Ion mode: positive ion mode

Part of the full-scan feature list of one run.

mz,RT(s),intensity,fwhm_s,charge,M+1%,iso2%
102.075,993,7.1e1,13,-,-,-
621.259,993,4.8e1,8,-,-,-
583.433,993,3.9e1,3,-,-,-
885.547,993,3.5e1,17,-,-,-
717.562,994,4.5e1,3,-,-,-
144.982,994,6.9e1,117,-,-,-
762.512,994,4.2e1,4,-,-,-
177.052,994,2.8e1,13,-,-,-
170.097,995,3.3e1,3,-,-,-
445.311,995,8.5e1,8,1,28,-
435.147,995,8.0e1,6,1,24,85
524.444,995,4.5e1,6,-,-,-
529.403,995,4.4e1,3,-,-,-
102.073,996,5.8e1,4,-,-,-
170.093,996,3.5e1,22,-,-,-
485.379,997,4.2e1,5,1,32,-
750.510,999,7.5e1,4,1,57,-
146.980,999,3.7e1,32,-,-,-
167.032,1000,1.0e2,4,-,-,-
571.431,1000,7.4e1,4,-,-,-
413.269,1000,3.8e1,5,-,-,-
280.161,1000,2.6e1,3,-,-,-
394.297,1001,3.5e1,5,-,-,-
259.186,1002,8.8e1,5,1,14,-
144.980,1002,5.9e1,6,-,-,-
700.566,1002,3.0e1,6,-,-,-
129.053,1002,6.7e1,5,-,-,-
111.045,1003,3.4e1,6,-,-,-
147.063,1003,3.2e1,5,-,-,-
142.096,1003,5.8e1,54,-,-,-
700.562,1004,2.5e1,4,-,-,-
102.073,1005,6.4e1,2,-,-,-
171.146,1005,2.5e1,6,-,-,-
188.955,1007,3.8e1,8,-,-,-
177.057,1007,2.6e1,7,-,-,-
621.263,1008,2.4e1,4,1,33,-
182.188,1009,2.8e1,12,-,-,-
279.158,1010,3.1e1,4,-,-,-
177.053,1011,2.8e1,10,-,-,-
188.959,1012,3.8e1,8,-,-,-
